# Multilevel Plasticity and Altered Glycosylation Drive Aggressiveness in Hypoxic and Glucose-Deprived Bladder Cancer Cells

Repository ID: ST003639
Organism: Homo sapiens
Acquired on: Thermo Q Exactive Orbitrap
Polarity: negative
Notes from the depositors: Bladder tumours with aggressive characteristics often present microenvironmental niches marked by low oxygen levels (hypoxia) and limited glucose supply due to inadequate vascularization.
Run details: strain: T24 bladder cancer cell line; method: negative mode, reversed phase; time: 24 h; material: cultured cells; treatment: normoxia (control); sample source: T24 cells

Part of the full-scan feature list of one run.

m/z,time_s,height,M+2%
170.8838,26,2.9e5,-
143.8646,26,2.9e5,-
135.9458,26,2.1e5,-
127.8695,26,2.0e5,-
185.8656,26,2.0e5,-
313.8136,26,1.7e5,-
314.8187,26,1.7e5,-
98.9549,26,1.6e5,-
250.8590,26,1.5e5,-
385.8460,26,1.5e5,-
318.8925,26,1.1e5,-
354.8685,26,9.0e4,-
323.8592,26,8.7e4,-
226.9134,26,7.0e4,-
222.8302,26,6.9e4,-
408.8119,26,6.9e4,-
174.9638,26,6.7e4,-
247.8854,26,6.2e4,-
150.9329,26,5.8e4,-
174.8943,26,5.3e4,-
178.9235,26,5.2e4,-
217.8658,27,7.1e5,-
267.9113,27,5.7e5,-
161.9253,27,4.2e5,-
125.8724,27,3.0e5,-
180.9125,27,2.4e5,-
191.9324,27,2.1e5,-
281.8558,27,1.7e5,-
181.9172,27,1.5e5,-
195.8881,27,1.5e5,-
396.7903,27,1.4e5,-
152.8945,27,1.3e5,-
221.8428,27,1.2e5,-
213.8754,27,1.1e5,-
370.8393,27,9.1e4,-
268.8254,27,7.6e4,-
150.9887,27,7.0e4,-
296.8523,27,6.4e4,-
435.8213,27,6.4e4,-
242.9173,27,6.2e4,-
379.8218,27,6.2e4,-
92.9190,27,6.0e4,-
151.0319,27,4.9e4,-
310.8718,27,4.5e4,-
136.9091,29,6.3e5,-
299.8832,29,1.9e5,-
225.9270,29,1.2e5,-
325.8348,29,9.2e4,-
174.8650,29,6.8e4,-
191.8551,30,3.4e5,-
144.9427,30,3.2e5,-
101.9510,30,1.3e5,-
179.0431,30,1.0e5,-
185.8782,30,5.8e4,-
100.9525,30,5.1e4,-
252.8303,31,6.9e4,-
445.8135,31,5.9e4,-
195.8943,33,1.6e5,-
321.8901,33,1.4e5,-
369.8742,33,1.1e5,-
396.8392,33,1.0e5,-
178.9491,34,2.5e5,-
206.8609,34,1.1e5,-
127.0393,34,5.8e4,-
131.0707,34,5.6e4,-
171.9043,34,5.4e4,-
199.8994,35,6.2e5,-
141.8675,35,5.1e5,-
104.9271,35,5.0e5,-
188.9331,35,4.2e5,-
240.9030,35,4.0e5,-
324.8473,35,3.9e5,-
306.8602,35,3.7e5,-
223.9123,35,3.5e5,-
155.8966,35,3.3e5,-
194.9053,35,3.3e5,-
208.9361,35,3.0e5,-
206.9220,35,3.0e5,-
166.9240,35,2.7e5,-
279.8625,35,2.5e5,-
213.8833,35,2.4e5,-
124.8904,35,2.3e5,-
230.8827,35,2.2e5,-
289.8866,35,2.0e5,-
125.8983,35,1.8e5,-
215.8804,35,1.8e5,-
219.8458,35,1.7e5,-
265.8519,35,1.7e5,-
234.8563,35,1.6e5,-
375.8449,35,1.6e5,-
186.8560,35,1.6e5,-
343.8231,35,1.4e5,-
409.8204,35,1.2e5,-
185.8925,35,1.2e5,-
341.8490,35,1.1e5,-
198.8898,35,9.8e4,-
191.8676,35,9.3e4,-
502.7628,35,6.6e4,-
489.8277,35,5.9e4,-
163.9410,37,4.1e5,-
434.8684,37,1.8e5,-
321.9000,38,4.0e5,-
303.9131,38,3.0e5,-
241.9115,38,2.4e5,-
231.8718,38,2.2e5,-
196.9265,38,2.0e5,-
294.8807,38,2.0e5,-
310.8954,38,1.8e5,-
242.8880,38,1.7e5,-
393.8427,38,1.2e5,-
153.9120,38,1.2e5,-
311.8712,38,1.1e5,-
181.8979,38,5.3e4,-
304.9090,39,6.9e5,-
164.9346,39,6.8e5,-
134.8746,39,6.8e5,-
114.9884,39,6.7e5,-
306.9401,39,5.8e5,-
229.8747,39,5.8e5,-
214.8924,39,5.5e5,-
244.9647,39,4.9e5,-
154.9324,39,4.8e5,-
205.9360,39,4.7e5,-
180.8619,39,4.6e5,-
293.9052,39,3.8e5,-
178.8649,39,3.7e5,-
305.9276,39,3.2e5,-
292.8976,39,3.2e5,-
208.9612,39,3.0e5,-
354.8927,39,3.0e5,-
110.9422,39,2.7e5,-
156.9293,39,2.6e5,-
256.8941,39,2.5e5,-
335.8920,39,2.4e5,-
138.8686,39,2.3e5,-
325.8897,39,2.3e5,-
266.8860,39,1.9e5,-
316.8593,39,1.7e5,-
182.8595,39,1.6e5,-
405.8656,39,1.5e5,-
232.9250,39,1.5e5,-
421.8409,39,1.5e5,-
290.9351,39,1.5e5,-
140.8676,39,1.4e5,-
132.9806,39,1.4e5,-
210.9924,39,1.4e5,-
237.9082,39,1.3e5,-
112.9391,39,1.2e5,-
267.8755,39,1.1e5,-
278.9441,39,1.1e5,-
200.9197,41,1.9e5,-
243.9567,42,4.5e5,-
198.9227,42,3.8e5,-
247.9244,42,3.6e5,-
343.8948,42,3.2e5,-
336.8947,42,1.4e5,-
281.0740,43,5.0e5,-
122.9871,43,2.9e5,-
218.9706,43,1.6e5,-
410.8660,45,5.2e5,-
164.9472,45,4.4e5,-
309.0803,45,4.1e5,-
646.8587,45,1.5e5,-
222.0499,46,5.4e5,-
113.9799,46,5.1e5,-
280.9093,46,4.1e5,-
113.0347,48,6.8e5,-
136.8625,48,5.8e5,-
221.0602,48,4.5e5,-
350.7875,48,4.2e5,-
241.0600,48,1.6e5,-
168.0274,49,7.0e5,-
219.9787,49,6.1e5,-
277.0338,49,5.9e5,-
216.8812,49,5.8e5,-
172.8991,49,4.9e5,-
301.9259,49,4.7e5,-
290.8146,49,4.6e5,-
211.9711,49,3.8e5,-
395.9542,49,3.7e5,-
435.0455,49,3.4e5,-
253.0104,49,3.1e5,-
337.9954,49,2.9e5,-
464.7382,49,2.8e5,-
407.9464,49,2.8e5,-
394.7996,49,2.8e5,-
448.7645,49,2.6e5,-
132.9217,49,2.3e5,-
362.9605,49,2.1e5,-
334.9292,49,1.7e5,-
354.8291,49,1.4e5,-
390.8058,51,7.2e5,-
230.8582,51,6.2e5,-
251.9898,51,5.7e5,-
195.8826,51,5.4e5,-
250.8610,51,5.3e5,-
350.8180,51,5.1e5,-
408.7767,51,5.1e5,-
539.1401,51,5.0e5,-
110.9844,51,4.8e5,-
406.7797,51,4.4e5,-
385.9650,51,4.4e5,-
138.9140,51,4.2e5,-
348.9448,51,3.4e5,-
300.0500,51,3.4e5,-
248.8642,51,3.3e5,-
292.0731,51,2.4e5,-
258.8743,51,1.7e5,-
296.8701,51,1.2e5,-
244.0234,52,6.8e5,-
280.0527,52,5.3e5,-
382.9850,52,4.6e5,-
258.0571,52,4.2e5,-
261.8060,52,3.4e5,-
199.8802,52,3.3e5,-
439.0872,52,2.7e5,-
363.9829,52,2.7e5,-
167.0211,52,2.4e5,-
500.9478,52,2.3e5,-
214.8921,52,1.6e5,-
545.9966,53,7.2e5,-
505.9780,53,6.9e5,-
305.0482,53,6.5e5,-
129.0185,53,6.2e5,-
442.9890,53,6.2e5,-
190.9730,53,6.1e5,-
199.7972,53,6.0e5,-
145.0136,53,5.8e5,-
460.0298,53,5.6e5,-
365.0511,53,5.5e5,-
321.0507,53,5.0e5,-
283.0693,53,4.8e5,-
462.0050,53,4.6e5,-
199.7956,53,4.5e5,-
567.9786,53,4.5e5,-
445.0182,53,4.4e5,-
250.9491,53,4.4e5,-
252.9462,53,3.8e5,-
249.0557,53,3.3e5,-
309.0768,53,3.3e5,-
330.0553,53,3.2e5,-
318.0620,53,3.2e5,-
257.8799,53,2.1e5,-
330.9613,53,1.8e5,-
221.9847,53,1.8e5,-
660.0253,53,1.5e5,-
440.0226,54,7.2e5,-
252.9737,54,6.9e5,-
224.8665,54,6.8e5,-
185.9936,54,3.9e5,-
199.7307,54,3.5e5,-
158.9196,54,2.9e5,-
292.8592,54,2.8e5,-
330.8805,54,2.7e5,-
292.9245,54,2.6e5,-
308.9792,54,1.5e5,-
256.8773,55,5.3e5,-
352.8624,55,4.3e5,-
456.8484,55,4.1e5,-
252.9058,55,3.8e5,-
198.9243,55,3.3e5,-
410.8220,55,3.0e5,-
259.0233,55,2.9e5,-
128.8914,55,2.9e5,-
282.7990,55,2.6e5,-
200.9215,55,2.5e5,-
280.8020,55,2.5e5,-
318.8774,55,2.1e5,-
230.8496,55,2.0e5,-
220.7982,55,1.8e5,-
199.7748,55,1.4e5,-
472.8216,55,1.3e5,-
125.0003,57,5.8e5,-
187.0012,57,5.8e5,-
412.8837,57,3.6e5,-
148.9796,57,3.6e5,-
208.9835,57,3.5e5,-
342.8025,57,3.4e5,-
326.8299,57,3.2e5,-
148.8632,57,3.2e5,-
228.8522,57,3.2e5,-
452.8061,57,2.8e5,-
344.7992,57,2.8e5,-
306.8255,57,2.8e5,-
286.8405,57,2.7e5,-
197.7778,57,2.6e5,-
143.9009,57,2.6e5,-
266.8265,57,2.4e5,-
221.8458,57,2.3e5,-
195.7813,57,2.3e5,-
130.8885,57,2.2e5,-
289.0340,57,2.0e5,-
402.7586,57,1.8e5,-
190.8924,57,1.8e5,-
400.7614,57,1.7e5,-
296.8958,57,1.6e5,-
226.8367,57,1.6e5,-
259.8769,57,1.4e5,-
279.8048,57,1.3e5,-
270.8682,57,1.3e5,-
208.8670,58,5.6e5,-
98.9729,58,4.2e5,-
142.9745,58,4.0e5,-
312.9503,58,3.7e5,-
268.8710,58,3.6e5,-
192.8812,58,3.4e5,-
314.8970,58,3.4e5,-
404.8033,58,2.7e5,-
116.0708,58,2.2e5,-
330.8713,58,2.1e5,-
328.8269,58,2.0e5,-
388.8306,58,1.9e5,-
404.0448,58,1.5e5,-
254.8819,58,1.4e5,-
164.8285,58,1.2e5,-
210.8641,58,1.1e5,-
336.8790,59,5.0e5,-
194.9375,59,3.2e5,-
130.0866,59,2.1e5,-
210.9596,59,1.9e5,-
208.9736,59,1.8e5,-
194.8783,59,1.7e5,-
587.0313,59,1.3e5,-
322.7884,59,1.3e5,-
410.9276,59,1.1e5,-
112.9364,59,1.0e5,-
274.8788,60,3.7e5,-
98.9549,60,3.6e5,-
174.9466,60,3.2e5,-
156.9154,60,2.9e5,-
186.8562,60,2.7e5,-
264.8294,60,2.6e5,-
166.9692,60,2.3e5,-
276.8754,60,1.6e5,-
302.7841,60,1.6e5,-
284.8341,60,1.6e5,-
283.8465,60,1.3e5,-
252.8932,60,1.3e5,-
249.8666,60,1.3e5,-
386.7858,60,1.2e5,-
130.9566,60,1.1e5,-
198.9083,60,9.7e4,-
114.0552,62,3.8e5,-
160.8981,62,2.2e5,-
164.9472,62,2.2e5,-
296.8605,62,2.0e5,-
162.8961,62,2.0e5,-
234.8600,62,1.9e5,-
302.5346,62,1.8e5,-
306.8160,62,1.4e5,-
324.7852,62,1.4e5,-
238.9014,62,1.3e5,-
362.7403,62,1.2e5,-
236.8568,62,1.2e5,-
174.9147,63,3.1e5,-
176.9002,63,1.6e5,-
402.9962,63,1.2e5,-
261.8141,64,1.3e5,-
228.8427,64,9.3e4,-
218.9318,64,9.3e4,-
256.8227,65,2.2e5,-
258.8197,65,2.1e5,-
253.8276,65,2.1e5,-
179.0560,65,2.0e5,-
244.8249,65,1.9e5,-
171.8886,65,1.2e5,-
199.8342,65,9.2e4,-
91.0027,67,7.1e5,-
228.0647,67,4.2e5,-
121.9432,67,3.9e5,-
138.9203,67,2.3e5,-
304.7811,67,1.4e5,-
341.7948,67,1.1e5,-
312.8135,67,8.7e4,-
260.8168,67,8.3e4,-
321.8095,67,8.0e4,-
118.9300,67,6.3e4,-
195.8209,68,3.5e5,-
222.9161,68,1.7e5,-
203.8687,68,1.2e5,-
232.9448,68,1.1e5,-
339.8987,68,9.7e4,-
339.7498,68,8.3e4,-
208.9414,68,8.3e4,-
214.8544,68,7.8e4,-
92.9190,68,7.1e4,-
221.8348,69,6.1e5,-
181.8387,69,5.6e5,-
156.8951,69,4.9e5,-
165.8435,69,4.7e5,-
140.9534,69,4.2e5,-
223.8318,69,3.9e5,-
185.8781,69,1.5e5,-
142.9506,69,1.4e5,-
253.8617,69,1.3e5,-
303.9222,69,1.1e5,-
246.8219,69,1.1e5,-
129.8666,69,1.0e5,-
120.8981,69,9.9e4,-
244.8984,69,9.5e4,-
